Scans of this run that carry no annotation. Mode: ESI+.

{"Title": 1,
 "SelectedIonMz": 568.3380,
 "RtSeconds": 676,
 "ms2": [[94.058, 393], [138.089, 321], [140.096, 999], [147.100, 321], [151.078, 464], [166.091, 517], [201.169, 535], [247.065, 321], [272.078, 357], [286.856, 374], [308.982, 785], [335.884, 321], [363.252, 874], [385.022, 357], [385.176, 892], [403.372, 464], [444.825, 481], [483.311, 642], [521.903, 481], [523.342, 927], [524.165, 410], [532.069, 446]]}

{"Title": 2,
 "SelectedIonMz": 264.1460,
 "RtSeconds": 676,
 "ms2": [[67.058, 191], [81.070, 305], [124.074, 156], [149.027, 354], [153.081, 371], [157.981, 329], [162.092, 185], [165.026, 150], [182.055, 275], [183.036, 144], [191.080, 221], [206.109, 461], [208.116, 245], [221.123, 999], [222.101, 287], [222.127, 150], [223.149, 173], [223.981, 144], [234.139, 227], [235.115, 263], [235.137, 455], [250.131, 162]]}

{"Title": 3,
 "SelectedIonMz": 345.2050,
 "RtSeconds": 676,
 "ms2": [[81.065, 191], [95.087, 323], [119.018, 169], [120.969, 184], [124.113, 147], [140.071, 147], [146.149, 176], [147.119, 154], [151.056, 147], [161.049, 154], [163.066, 999], [163.149, 176], [176.063, 147], [186.129, 308], [187.059, 184], [234.106, 301], [243.126, 184], [257.145, 352], [259.239, 287], [275.154, 154], [305.251, 184], [345.208, 184]]}

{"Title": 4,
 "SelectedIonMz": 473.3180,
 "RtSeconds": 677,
 "ms2": [[107.095, 241], [109.063, 179], [115.056, 250], [117.076, 170], [226.136, 179], [244.143, 179], [274.097, 170], [310.176, 179], [310.341, 994], [310.354, 999], [316.160, 214], [318.277, 223], [319.196, 179], [331.260, 188], [358.317, 760], [372.275, 170], [432.357, 179], [433.274, 411], [433.343, 420], [451.285, 232], [455.328, 599], [456.308, 438]]}

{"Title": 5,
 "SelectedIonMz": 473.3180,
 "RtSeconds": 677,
 "ms2": [[95.079, 396], [103.041, 358], [135.084, 622], [153.097, 471], [158.007, 377], [164.033, 358], [169.122, 377], [189.100, 961], [275.167, 697], [278.190, 509], [287.164, 641], [293.729, 434], [303.139, 358], [310.337, 679], [310.347, 999], [310.861, 358], [411.066, 396], [433.214, 415], [433.235, 452], [433.285, 415], [457.338, 547], [464.785, 490]]}

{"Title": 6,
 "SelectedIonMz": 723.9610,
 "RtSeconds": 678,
 "ms2": [[164.005, 36], [199.138, 33], [205.083, 55], [291.221, 65], [302.202, 27], [391.204, 31], [429.306, 30], [449.125, 30], [455.147, 31], [459.353, 107], [482.942, 37], [557.807, 27], [622.317, 33], [640.275, 34], [660.974, 31], [675.384, 27], [697.650, 33], [705.480, 39], [720.678, 31], [723.968, 999]]}

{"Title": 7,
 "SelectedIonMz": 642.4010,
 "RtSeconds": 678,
 "ms2": [[175.138, 715], [215.058, 324], [333.299, 418], [366.304, 270], [383.324, 338], [383.839, 338], [395.059, 392], [423.169, 324], [461.796, 486], [471.220, 297], [474.104, 284], [478.463, 310], [479.457, 270], [536.974, 999], [558.332, 270], [559.232, 459], [568.256, 284], [575.531, 338], [593.134, 486], [597.429, 418], [621.456, 378], [625.550, 689]]}

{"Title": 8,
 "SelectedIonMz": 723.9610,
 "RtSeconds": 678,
 "ms2": [[131.067, 54], [131.101, 64], [157.124, 49], [205.122, 51], [233.144, 49], [315.186, 56], [377.246, 54], [381.156, 51], [390.312, 54], [446.291, 62], [465.722, 177], [500.180, 90], [600.913, 59], [637.418, 51], [641.964, 69], [654.458, 80], [661.442, 56], [683.479, 157], [687.470, 51], [688.276, 82], [689.510, 72], [723.966, 999]]}

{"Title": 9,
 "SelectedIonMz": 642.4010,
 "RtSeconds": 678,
 "ms2": [[103.082, 701], [118.096, 526], [191.130, 386], [202.132, 386], [255.023, 350], [265.195, 368], [289.012, 350], [325.175, 421], [348.952, 386], [366.326, 999], [370.224, 806], [384.327, 350], [460.209, 491], [505.228, 543], [509.891, 456], [580.155, 999], [584.379, 368], [585.810, 386], [591.886, 789], [598.381, 964], [624.507, 368], [625.372, 421]]}

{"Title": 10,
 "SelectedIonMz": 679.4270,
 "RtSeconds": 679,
 "ms2": [[101.098, 641], [116.074, 641], [139.073, 487], [165.124, 487], [245.850, 538], [252.161, 538], [287.158, 564], [306.275, 487], [341.051, 615], [353.306, 589], [404.223, 641], [443.151, 794], [492.322, 692], [535.779, 513], [546.167, 666], [549.088, 897], [576.389, 999], [579.797, 589], [606.383, 641], [631.823, 538], [634.852, 923], [636.897, 564]]}

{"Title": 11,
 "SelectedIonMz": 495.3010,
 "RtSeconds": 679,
 "ms2": [[116.052, 312], [181.157, 312], [220.989, 468], [239.062, 421], [257.186, 453], [263.147, 562], [264.946, 328], [277.150, 531], [334.137, 595], [334.148, 328], [351.200, 375], [365.147, 390], [377.121, 421], [392.830, 468], [410.311, 406], [413.210, 515], [427.998, 328], [428.273, 999], [430.283, 546], [446.291, 515], [454.348, 390], [455.334, 406]]}

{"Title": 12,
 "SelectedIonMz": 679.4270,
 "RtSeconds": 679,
 "ms2": [[91.057, 477], [203.055, 318], [205.145, 579], [208.080, 333], [210.140, 376], [221.146, 289], [296.147, 304], [317.160, 347], [329.141, 825], [361.219, 405], [388.238, 347], [402.343, 304], [425.191, 347], [486.972, 304], [526.296, 289], [533.951, 477], [535.353, 289], [537.367, 289], [538.455, 999], [557.978, 405], [559.816, 362], [580.401, 362]]}

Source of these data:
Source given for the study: cover crops
Preparation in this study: Root exudates analyzed by UPLC coupled to Xevo G2-XS Q-TOF mass spectrometer in fast DDA mode.
Run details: material: root exudate
Project: CoverCrop RootExudates LCMS/MS DDA
Keywords: cover crops
